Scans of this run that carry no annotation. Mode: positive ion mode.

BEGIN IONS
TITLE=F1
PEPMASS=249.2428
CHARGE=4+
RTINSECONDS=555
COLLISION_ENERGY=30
71.1767 4
84.0812 3
109.1013 4
140.1438 100
141.1470 8
161.0966 9
204.1372 5
228.3797 3
302.2802 14
302.7836 10
351.3004 4
358.3422 18
358.8450 7
359.3484 3
455.3076 3
464.4179 20
465.4249 6
490.4361 4
491.4369 3
576.5483 14
577.5435 4
603.5604 7
END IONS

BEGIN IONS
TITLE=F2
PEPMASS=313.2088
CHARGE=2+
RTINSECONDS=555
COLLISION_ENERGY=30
58.0663 2
73.0295 6
80.0548 17
80.5566 3
86.0969 51
87.0450 6
89.0603 100
90.0637 3
91.0551 10
102.0678 19
124.0805 11
131.0710 3
133.0863 62
146.0934 9
149.0231 6
155.1004 6
169.0869 3
177.1130 18
185.0949 2
197.1278 5
221.1390 3
242.1508 10
END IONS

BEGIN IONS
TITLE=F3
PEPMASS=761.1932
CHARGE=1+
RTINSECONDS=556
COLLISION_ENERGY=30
122.0273 6
130.0507 23
145.0607 9
153.9995 6
160.0428 11
176.0712 18
177.0323 33
195.0262 7
199.0711 6
211.0204 5
217.0635 17
220.0418 7
231.0440 46
235.0216 25
265.0299 7
295.0735 16
297.0927 11
298.0522 100
299.0547 6
352.0622 8
473.1194 9
527.1315 17
END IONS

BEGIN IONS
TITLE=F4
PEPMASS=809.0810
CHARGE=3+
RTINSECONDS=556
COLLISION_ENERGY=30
199.1810 52
212.1031 41
216.0987 35
227.1765 22
231.1110 33
269.1245 18
276.1345 100
277.1185 60
294.1469 26
295.1409 21
313.1513 24
445.2846 38
459.2863 28
474.3212 23
559.3447 17
752.9257 19
804.4735 39
805.4726 17
917.5635 49
918.5511 29
1030.6438 20
1561.8655 20
END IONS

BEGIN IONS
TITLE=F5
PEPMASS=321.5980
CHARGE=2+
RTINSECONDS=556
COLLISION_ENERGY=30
70.0662 3
72.9609 2
76.0223 9
91.0550 17
114.0380 26
116.0709 3
120.0811 4
130.0508 3
160.0429 100
161.0462 6
162.0217 11
176.0715 5
179.0489 18
217.0639 14
218.0587 24
219.0640 2
220.0421 5
233.0591 19
290.0946 7
308.0892 4
336.1004 11
408.1270 2
END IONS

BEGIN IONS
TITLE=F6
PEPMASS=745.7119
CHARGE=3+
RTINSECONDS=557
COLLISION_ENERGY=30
191.1182 30
201.0865 53
272.0883 44
290.0977 77
295.1303 100
385.1374 55
403.1411 85
516.2357 44
871.4747 27
878.9647 33
914.4844 43
914.9830 31
935.4732 47
935.9971 31
936.4861 29
957.0130 43
957.5209 47
971.0031 67
971.5131 60
1061.5422 28
1070.5546 30
1198.6516 33
END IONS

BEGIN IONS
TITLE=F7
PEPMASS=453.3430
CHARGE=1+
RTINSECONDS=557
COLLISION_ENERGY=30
100.1130 5
209.1660 15
210.1505 17
211.1540 2
221.1296 1
226.1924 7
326.2796 9
336.2271 13
389.2502 1
417.3274 2
435.3318 45
436.3312 7
453.3422 100
END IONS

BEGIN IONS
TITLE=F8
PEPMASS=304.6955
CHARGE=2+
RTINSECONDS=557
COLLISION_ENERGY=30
58.0663 5
70.2536 16
73.0295 11
80.0549 22
87.0450 7
88.0762 10
89.0603 100
97.0653 3
97.7345 3
102.0677 20
111.1176 8
115.0752 4
124.0810 10
127.0758 5
131.9579 4
133.0864 60
146.0941 5
169.0869 12
177.1131 14
251.1284 4
328.7762 3
435.5380 3
END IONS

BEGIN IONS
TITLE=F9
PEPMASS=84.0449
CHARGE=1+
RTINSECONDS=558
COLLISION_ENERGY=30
53.0394 1
55.0552 18
56.0506 19
56.9659 1
71.9530 1
84.0454 100
END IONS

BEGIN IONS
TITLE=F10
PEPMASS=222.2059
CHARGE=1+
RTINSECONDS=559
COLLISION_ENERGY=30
58.0659 73
101.0602 29
103.0758 61
119.0495 38
123.0803 51
133.1010 31
144.9552 33
149.0231 58
153.9925 26
165.0565 31
176.1424 33
177.1288 100
178.1234 100
204.1399 30
215.8915 29
END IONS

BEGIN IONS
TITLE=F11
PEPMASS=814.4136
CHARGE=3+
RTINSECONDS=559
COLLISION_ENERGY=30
199.1807 28
212.1030 50
216.0992 29
276.1344 100
277.1205 58
280.1422 23
486.3617 25
677.3988 31
760.9050 38
761.4029 34
779.5762 27
944.6390 32
1785.5537 32
END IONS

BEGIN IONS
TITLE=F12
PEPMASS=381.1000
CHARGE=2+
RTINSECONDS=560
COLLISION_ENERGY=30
91.0549 7
114.0379 14
116.0709 4
128.0528 4
130.0508 9
160.0428 100
161.0461 5
172.0427 5
174.0590 21
176.0713 9
177.0327 11
189.0701 8
217.0634 19
220.0427 6
231.0444 12
235.0210 5
245.0579 39
263.0685 5
298.0526 16
307.1116 7
309.1278 12
354.8365 3
END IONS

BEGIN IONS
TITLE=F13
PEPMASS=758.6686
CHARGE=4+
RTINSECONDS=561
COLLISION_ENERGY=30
213.1616 91
807.4275 34
851.4521 66
897.1356 48
907.4694 42
907.8325 86
908.1699 37
910.5106 33
940.8502 86
941.1788 44
941.5074 42
959.5169 33
960.5325 34
1024.5514 60
1025.0803 100
1081.0967 61
1081.6025 50
1173.6621 43
1174.6543 37
1276.1775 67
1276.6965 57
1361.2372 36
END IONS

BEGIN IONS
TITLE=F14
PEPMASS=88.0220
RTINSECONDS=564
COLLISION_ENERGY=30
56.0505 5
60.0817 2
68.0502 2
69.0706 6
70.0661 100
72.9987 8
END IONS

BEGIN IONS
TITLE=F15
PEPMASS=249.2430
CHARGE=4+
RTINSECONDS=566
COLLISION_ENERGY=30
69.7627 24
140.1438 100
141.1470 8
161.0966 13
169.0869 3
204.1399 7
263.2432 4
302.2795 8
303.8457 3
351.3004 5
358.3424 19
358.8450 6
379.3269 3
464.4176 20
465.4249 5
490.4361 6
576.5471 16
577.5435 5
602.5631 4
603.5604 10
811.2055 3
848.8662 4
END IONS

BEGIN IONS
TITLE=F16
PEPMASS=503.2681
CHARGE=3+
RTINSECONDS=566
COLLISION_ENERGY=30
110.0716 100
120.0811 12
129.1023 56
166.0626 10
179.7283 6
209.1402 16
220.1071 10
237.1341 35
251.1510 12
269.1616 52
332.0688 7
368.2320 10
478.3045 10
543.0717 6
759.3746 6
773.4605 6
800.3158 11
899.3829 14
900.4070 7
931.3971 16
999.7848 6
1126.5458 12
END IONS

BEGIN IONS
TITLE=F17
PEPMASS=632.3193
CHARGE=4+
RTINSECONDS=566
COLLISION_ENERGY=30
287.1507 29
304.1774 36
550.3213 32
627.8069 56
628.3171 32
636.3109 75
636.8122 34
641.8102 36
665.3373 100
666.3490 38
680.6870 62
681.0227 58
681.3624 35
682.3756 29
717.3762 46
726.3657 51
726.7047 42
765.4015 49
908.4555 30
1020.5199 29
1021.0148 39
1114.5608 43
END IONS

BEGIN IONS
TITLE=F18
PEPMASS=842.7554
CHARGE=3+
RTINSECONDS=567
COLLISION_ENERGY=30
287.1507 16
550.3171 17
627.8082 36
628.2941 23
636.3091 41
636.8094 34
641.7952 18
665.3359 51
666.3436 21
684.3364 16
756.4247 28
885.4526 19
908.4554 21
956.5098 33
957.5186 15
1027.5410 32
1028.5342 20
1114.5565 100
1115.5751 59
1116.5597 17
1227.6630 45
1228.6542 23
END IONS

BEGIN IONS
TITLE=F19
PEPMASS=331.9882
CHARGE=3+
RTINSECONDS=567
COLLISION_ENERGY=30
70.1682 5
84.0812 3
98.9845 15
140.1439 100
141.1469 9
169.0869 3
176.9902 2
253.1334 5
371.8515 11
372.3476 4
427.9162 12
428.4117 7
464.4171 3
490.4361 3
576.5443 3
603.5623 19
604.5612 8
629.5739 3
715.6749 22
716.6885 11
741.6989 5
742.6945 5
END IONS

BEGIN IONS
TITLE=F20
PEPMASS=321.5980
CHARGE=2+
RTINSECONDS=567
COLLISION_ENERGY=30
58.0659 3
70.0662 4
76.0223 10
91.0549 13
114.0378 24
116.0709 3
120.0811 3
130.0494 4
160.0427 100
161.0462 4
162.0217 9
176.0715 5
179.0490 18
217.0661 12
218.0583 24
220.0421 5
233.0582 19
290.0943 8
308.0892 6
318.0919 2
336.0996 9
408.1192 3
END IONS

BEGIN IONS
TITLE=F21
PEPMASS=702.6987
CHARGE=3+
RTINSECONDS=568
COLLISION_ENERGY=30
166.0874 100
201.0874 36
237.1239 26
242.1511 23
272.0883 47
290.0991 66
357.1812 21
385.1368 27
403.1395 23
682.3790 19
787.4191 28
864.4661 21
878.9677 18
954.0111 19
993.5057 20
997.0254 22
1106.5902 26
1198.6593 18
1235.6617 29
1236.6481 18
1363.7147 38
1364.7175 30
END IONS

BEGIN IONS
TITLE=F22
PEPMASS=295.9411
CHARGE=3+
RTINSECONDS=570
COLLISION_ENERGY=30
71.3925 3
84.0812 3
117.0917 3
140.1438 100
141.1469 10
201.8657 3
218.8673 3
226.8943 3
236.8782 8
250.8945 4
254.8885 8
268.9030 8
364.8376 8
365.3405 3
445.3748 7
463.3871 6
477.4037 10
478.4038 3
557.5026 6
575.5100 7
589.5231 11
590.5275 6
END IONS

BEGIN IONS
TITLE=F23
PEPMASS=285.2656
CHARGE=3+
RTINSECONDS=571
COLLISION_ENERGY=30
69.9046 13
81.2204 2
84.0812 2
95.0862 4
97.0653 3
97.7354 2
113.0602 3
123.0816 3
124.4291 2
140.1438 100
141.1466 10
169.0848 2
181.0842 3
357.8285 7
358.3298 3
445.3741 5
446.3742 3
463.3840 9
557.4926 7
575.5064 12
576.5180 5
601.5263 3
END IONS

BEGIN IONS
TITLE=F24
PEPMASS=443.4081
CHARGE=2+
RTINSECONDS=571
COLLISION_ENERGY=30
70.1263 6
86.0969 2
140.1440 100
141.1472 7
152.0571 5
443.4105 4
445.3741 3
463.3840 3
557.4926 3
575.5084 4
584.5171 6
602.5233 9
603.5182 3
696.6275 7
697.6400 3
714.6405 13
715.6504 6
746.6752 5
772.6859 3
END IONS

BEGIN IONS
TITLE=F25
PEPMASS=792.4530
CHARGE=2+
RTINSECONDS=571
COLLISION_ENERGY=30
129.1009 30
143.1173 30
171.1131 46
203.1394 37
212.1042 88
230.1146 33
313.1514 48
400.1900 27
532.3230 36
594.3981 28
637.8500 23
646.8674 43
695.4083 26
723.4487 48
794.4829 96
893.5497 100
962.5690 34
980.5771 39
981.5973 28
1063.6121 31
1064.6327 25
1081.6028 36
END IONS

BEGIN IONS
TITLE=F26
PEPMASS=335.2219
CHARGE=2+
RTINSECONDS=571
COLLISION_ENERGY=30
69.5946 5
70.0662 3
73.0295 7
80.0549 15
87.0450 5
89.0604 100
90.0637 4
102.0678 19
102.5695 2
113.0602 2
116.0709 3
124.0809 13
131.0695 2
133.0863 71
134.0896 3
146.0940 4
155.0985 7
177.1130 19
217.0635 13
218.0680 2
220.0425 6
221.1390 3
END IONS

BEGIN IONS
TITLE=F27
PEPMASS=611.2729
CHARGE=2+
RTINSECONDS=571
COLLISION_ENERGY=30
86.0969 100
110.0716 17
143.1187 15
171.1129 23
228.1340 53
241.0754 10
253.0944 12
299.1728 11
313.2246 16
356.1016 9
427.1443 9
486.1889 6
487.1971 6
505.2058 16
514.1744 7
558.1797 6
608.2139 7
629.2139 10
679.2444 11
810.2952 9
881.3176 8
1108.4534 8
END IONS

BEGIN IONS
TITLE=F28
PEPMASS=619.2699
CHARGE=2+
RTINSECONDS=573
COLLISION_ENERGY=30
86.0969 100
110.0719 7
143.1173 11
171.1122 22
228.1341 41
253.0950 10
313.2250 9
356.1014 5
466.1877 5
505.2037 9
581.2205 5
608.2140 5
626.2164 4
632.7321 4
679.2421 6
762.2806 6
833.3199 13
897.3144 7
979.8787 5
1060.4280 8
1061.4441 5
1088.9954 5
END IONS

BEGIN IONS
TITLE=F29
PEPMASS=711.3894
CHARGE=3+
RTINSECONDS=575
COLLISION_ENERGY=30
166.0504 31
183.0775 51
186.1241 52
200.1037 100
213.0878 38
242.1515 31
243.1338 21
271.1416 17
341.1452 47
358.1625 18
407.2369 20
455.2154 30
472.2402 49
599.3215 22
670.3641 21
769.4366 34
906.4851 23
1005.5663 42
1006.5651 26
1104.6443 48
1105.6116 21
1325.7452 27
END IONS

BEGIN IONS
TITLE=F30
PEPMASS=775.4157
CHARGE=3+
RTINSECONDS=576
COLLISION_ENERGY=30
225.1248 98
242.1872 24
243.1331 66
356.2224 21
795.9103 21
859.4218 75
860.4332 33
864.4390 77
864.9238 51
865.4305 24
920.9684 95
921.4722 100
921.9782 32
982.5019 20
985.0131 96
985.5150 87
986.0078 41
986.5157 22
1041.5560 58
1042.0618 55
1042.5709 30
1110.6144 23
END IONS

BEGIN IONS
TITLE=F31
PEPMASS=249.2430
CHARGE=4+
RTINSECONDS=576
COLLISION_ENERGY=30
71.2331 9
86.1546 4
88.0762 4
140.1439 100
141.1470 10
161.0966 14
177.6262 4
204.1372 9
302.2795 14
322.9739 4
323.8621 4
351.3004 5
358.3423 17
358.8450 10
464.4204 20
465.4249 7
476.9285 4
490.4362 6
576.5467 16
577.5435 4
603.5463 5
700.5854 4
END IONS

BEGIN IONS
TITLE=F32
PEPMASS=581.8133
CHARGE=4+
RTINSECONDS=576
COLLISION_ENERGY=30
225.1226 56
242.1872 17
243.1338 30
247.1268 20
356.2225 19
415.2008 15
627.3462 100
627.6720 49
628.0186 17
642.3195 21
678.7050 15
684.3750 15
733.4054 17
762.9196 26
763.3995 24
763.9199 17
784.4087 19
819.4412 20
840.4610 18
847.9520 19
852.9623 17
982.5020 22
END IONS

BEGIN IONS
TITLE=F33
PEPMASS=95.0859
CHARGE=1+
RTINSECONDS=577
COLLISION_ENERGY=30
55.0551 11
67.0551 87
95.0862 100
END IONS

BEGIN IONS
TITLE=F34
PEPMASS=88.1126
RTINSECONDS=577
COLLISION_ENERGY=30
56.0503 4
60.0817 2
68.0503 2
69.0706 3
70.0662 100
72.0817 2
72.9986 9
END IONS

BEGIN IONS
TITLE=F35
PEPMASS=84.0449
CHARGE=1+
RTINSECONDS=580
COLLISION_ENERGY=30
53.0394 1
55.0552 23
56.0506 18
71.9524 1
84.0454 100
END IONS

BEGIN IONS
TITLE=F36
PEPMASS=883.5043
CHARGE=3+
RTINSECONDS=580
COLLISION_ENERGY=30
185.1641 29
245.1854 30
460.2213 36
479.2583 28
538.7997 28
552.8030 34
609.8196 77
610.3195 56
659.3568 44
659.8549 30
701.3773 37
731.4126 54
759.4127 100
760.4274 36
786.4755 23
887.5289 40
986.6039 25
1087.6331 42
1200.7009 34
1218.6169 33
1219.6666 40
1300.7407 23
END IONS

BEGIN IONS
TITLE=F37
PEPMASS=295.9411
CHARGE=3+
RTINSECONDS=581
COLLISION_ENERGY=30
71.3930 5
140.1439 100
141.1472 10
180.8879 3
226.8943 3
236.8785 19
250.8943 12
251.8926 3
254.8880 12
268.9027 14
281.9117 5
308.7725 3
364.8377 7
365.3339 4
445.3741 4
463.3840 5
477.4035 13
557.5050 6
575.5084 6
576.5049 3
589.5264 14
590.5275 4
END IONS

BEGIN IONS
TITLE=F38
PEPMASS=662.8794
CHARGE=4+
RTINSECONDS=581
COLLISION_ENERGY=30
185.1642 23
199.1087 28
245.1854 41
366.2096 43
414.7437 21
460.2213 37
470.2522 29
470.7556 28
479.2583 25
479.7562 27
552.8030 21
553.2964 24
559.2945 28
609.8246 42
610.3248 35
688.3829 26
731.4147 95
732.4268 44
759.4047 100
760.4274 39
887.5289 39
1087.6331 23
END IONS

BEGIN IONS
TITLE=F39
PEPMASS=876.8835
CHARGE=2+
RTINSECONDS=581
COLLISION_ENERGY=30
129.1023 45
175.1074 81
199.0715 20
227.0664 57
256.0925 31
271.1416 21
282.1452 22
284.0880 22
289.1502 32
353.1121 23
454.1910 100
468.1413 27
504.1606 19
601.2605 30
686.3491 27
714.3447 41
797.3820 41
1104.4271 20
1217.4882 21
1232.5778 53
1233.6018 31
1318.5411 19
END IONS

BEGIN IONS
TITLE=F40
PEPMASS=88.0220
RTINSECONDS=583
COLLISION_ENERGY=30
56.0506 4
60.0817 3
68.0503 2
69.0706 6
70.0661 100
72.9986 9
END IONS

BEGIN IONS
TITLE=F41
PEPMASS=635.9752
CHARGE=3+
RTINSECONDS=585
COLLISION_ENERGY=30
135.5954 21
151.2088 27
194.9747 25
217.0817 30
375.1987 25
377.3099 24
441.8383 27
488.2800 39
497.9590 23
593.6154 28
619.3327 47
686.3661 37
748.3810 47
810.3734 30
815.4292 32
863.4059 100
864.3933 57
865.4066 27
916.4549 49
944.4464 85
945.4657 46
961.4086 25
END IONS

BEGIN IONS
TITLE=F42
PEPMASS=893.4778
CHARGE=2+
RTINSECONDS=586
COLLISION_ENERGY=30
185.1645 51
213.1588 30
216.0992 25
219.1351 20
270.1067 51
389.1830 54
417.1798 34
502.2636 21
635.3031 26
723.3700 19
1052.5793 19
1123.6439 100
1124.6791 53
1145.6095 62
1146.6019 34
1151.6693 57
1152.6709 34
1420.7576 37
1421.7582 19
1539.8547 27
1540.8177 21
1567.8608 19
END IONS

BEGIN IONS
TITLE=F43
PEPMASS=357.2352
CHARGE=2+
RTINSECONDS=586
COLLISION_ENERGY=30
58.0659 2
70.8713 4
73.0294 6
80.0549 15
86.0968 15
87.0450 5
88.0762 3
89.0603 100
90.0637 3
102.0678 19
102.5705 3
124.0809 12
124.5832 3
131.0710 3
133.0863 70
134.0896 3
146.0942 6
155.0998 9
177.1129 24
199.1805 18
227.1765 4
263.0206 5
END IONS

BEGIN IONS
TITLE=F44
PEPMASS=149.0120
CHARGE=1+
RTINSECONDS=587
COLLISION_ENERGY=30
84.9604 100
105.0337 35
111.0232 37
123.9552 31
END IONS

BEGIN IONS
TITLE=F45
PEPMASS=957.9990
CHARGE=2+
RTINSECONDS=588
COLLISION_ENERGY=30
148.0598 17
185.1649 47
213.1587 25
216.0992 23
235.0941 36
270.1111 50
389.1816 45
417.1784 29
502.2655 21
723.3748 20
1052.5785 19
1123.6465 100
1124.6747 49
1151.6638 67
1152.6392 34
1274.6183 57
1275.6576 46
1363.7178 24
1420.7566 25
1539.8019 29
1540.8292 20
1567.7954 25
END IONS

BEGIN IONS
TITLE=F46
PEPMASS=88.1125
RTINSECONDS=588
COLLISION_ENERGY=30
56.0507 4
60.0817 2
68.0503 2
70.0662 100
72.0451 2
72.9987 13
END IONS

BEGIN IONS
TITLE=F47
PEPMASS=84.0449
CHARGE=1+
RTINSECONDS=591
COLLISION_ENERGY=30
53.0397 1
55.0552 20
56.0502 21
71.9524 1
84.0454 100
END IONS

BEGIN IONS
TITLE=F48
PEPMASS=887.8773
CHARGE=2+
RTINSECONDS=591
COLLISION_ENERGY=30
129.1023 26
136.0759 44
159.0909 61
186.0877 41
201.0710 21
221.1296 53
229.0917 35
229.6782 18
237.1249 100
244.1112 30
246.0910 29
251.1019 20
257.1256 23
279.1000 47
305.1105 26
317.1255 23
361.1187 19
399.1594 24
524.1934 33
550.2112 22
862.9249 19
1381.7100 23
END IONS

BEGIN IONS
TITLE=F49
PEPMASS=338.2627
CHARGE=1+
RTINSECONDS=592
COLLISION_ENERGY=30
204.0848 3
209.1288 3
292.2007 100
293.2076 31
END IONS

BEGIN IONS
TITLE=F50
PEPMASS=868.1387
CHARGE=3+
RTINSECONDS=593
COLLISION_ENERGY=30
186.1239 24
195.0759 22
200.1044 27
213.0878 26
230.1146 100
242.1519 37
243.1330 20
260.1599 20
313.1881 21
341.1457 63
358.1695 64
472.2396 85
571.3162 27
670.3600 21
769.4354 24
906.4787 29
1005.5685 31
1006.5624 23
1104.6306 46
1105.6121 29
1575.8501 35
1576.8374 32
END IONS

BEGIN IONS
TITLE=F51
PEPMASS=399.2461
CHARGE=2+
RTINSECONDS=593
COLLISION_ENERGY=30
58.0661 47
68.1714 9
69.0342 17
72.9621 9
87.0450 21
88.0762 13
89.0604 100
99.0452 16
111.0443 20
122.0648 13
125.0607 9
129.0551 12
133.0863 45
140.1440 35
144.0786 12
169.0869 10
178.2385 9
226.1473 10
277.2651 9
355.0648 12
699.6718 9
701.3423 10
END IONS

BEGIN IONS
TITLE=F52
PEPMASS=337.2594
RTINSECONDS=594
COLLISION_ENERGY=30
203.0817 9
204.0843 3
292.2007 100
293.2075 8
END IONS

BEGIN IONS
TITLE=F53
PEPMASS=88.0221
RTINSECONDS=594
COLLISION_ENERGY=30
56.0506 4
69.0706 6
70.0662 100
72.9988 8
END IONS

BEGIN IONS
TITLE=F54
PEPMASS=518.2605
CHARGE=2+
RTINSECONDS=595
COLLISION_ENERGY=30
71.7802 9
72.0817 9
129.1023 78
130.0649 20
132.0819 28
136.0760 38
159.0925 100
170.0608 49
202.0863 9
226.1566 77
227.1571 9
244.1655 13
251.1020 8
260.1992 23
285.0898 14
357.2524 73
358.2526 9
394.1248 10
400.1141 19
456.3136 8
535.1884 16
563.1786 11
END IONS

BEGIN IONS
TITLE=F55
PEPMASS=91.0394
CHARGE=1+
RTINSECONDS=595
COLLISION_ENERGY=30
58.0344 4
59.0308 41
65.0394 5
70.0662 8
72.0816 100
73.0466 17
74.9944 3
76.9038 3
77.0415 18
END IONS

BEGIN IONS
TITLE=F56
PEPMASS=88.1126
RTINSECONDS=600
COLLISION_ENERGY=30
56.0506 3
60.0817 2
68.0503 2
69.0706 3
70.0662 100
72.0451 2
72.9987 10
END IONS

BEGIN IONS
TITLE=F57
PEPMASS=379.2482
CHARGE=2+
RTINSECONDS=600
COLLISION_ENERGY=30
69.7978 15
73.0289 7
80.0550 13
87.0450 7
89.0604 100
97.0653 4
97.7345 4
102.0680 16
111.0732 3
124.0804 11
131.0710 3
133.0865 82
134.0896 4
146.0941 5
155.0985 9
175.0961 3
177.1129 23
195.1220 3
213.1115 4
221.1390 3
231.1244 3
345.1559 5
END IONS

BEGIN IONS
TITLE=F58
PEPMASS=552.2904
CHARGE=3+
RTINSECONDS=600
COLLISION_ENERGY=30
120.0816 100
121.0850 8
129.1028 16
156.0765 6
209.1412 10
223.1550 5
233.1640 38
237.1343 22
251.1510 7
269.1620 47
270.1623 7
365.2268 8
570.7972 5
625.3845 7
800.3322 6
880.4247 6
899.3802 10
900.4069 5
931.4201 9
1027.4816 5
1126.5448 6
1140.5536 5
END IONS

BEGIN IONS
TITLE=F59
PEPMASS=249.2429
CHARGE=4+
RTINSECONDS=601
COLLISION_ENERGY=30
82.5372 5
106.5362 6
123.1178 10
140.1441 100
141.1470 15
161.0972 22
204.1372 11
224.0239 19
235.9613 9
245.7217 8
302.2795 15
302.7836 7
356.2800 7
358.3427 18
358.8450 6
464.4171 20
465.4249 6
573.7708 6
576.5443 10
577.5435 10
603.5604 11
732.2391 5
END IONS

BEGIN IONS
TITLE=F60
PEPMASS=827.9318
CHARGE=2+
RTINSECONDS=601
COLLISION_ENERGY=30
120.0804 30
129.1031 82
209.1402 12
233.1644 37
237.1348 31
251.1514 18
269.1624 100
470.3103 15
488.3206 24
625.3848 11
724.4463 11
800.3157 15
899.3804 26
900.4069 11
931.4240 14
1030.4871 12
1140.5901 11
1167.5371 17
1168.5341 15
1287.6262 13
1386.6915 15
1387.7211 12
END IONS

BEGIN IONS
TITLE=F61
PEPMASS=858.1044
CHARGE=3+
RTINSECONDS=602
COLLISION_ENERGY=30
212.1030 67
233.1640 84
234.1633 21
261.1573 61
276.1343 100
277.1162 41
297.9549 27
370.1764 31
381.0070 27
518.8168 55
524.2160 28
637.6819 27
714.0731 30
778.9160 28
824.9417 26
852.5844 27
1768.7843 34
END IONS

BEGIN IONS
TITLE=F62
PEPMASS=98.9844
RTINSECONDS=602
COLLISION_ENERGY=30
55.0551 1
70.0662 1
83.0861 1
98.9845 100
END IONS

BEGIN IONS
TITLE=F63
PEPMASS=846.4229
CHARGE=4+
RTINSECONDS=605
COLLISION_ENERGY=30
327.2548 36
867.4624 44
873.1361 57
1187.5898 51
1293.6948 86
1308.6968 80
1309.1909 93
1310.1798 100
1539.9689 52
2140.7822 51
END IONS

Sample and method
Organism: Homo sapiens
MS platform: Agilent 6545 QTOF
Run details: extract: 80% methanol; strain: MDA-MB-231; genotype: KDM2B knockdown (shKDM2B); material: breast cancer cells; chromatography: Reversed phase; Agilent InfityLab Poroshell 120 SB-C18 (100 x 2.1mm, 2.7um)
Study: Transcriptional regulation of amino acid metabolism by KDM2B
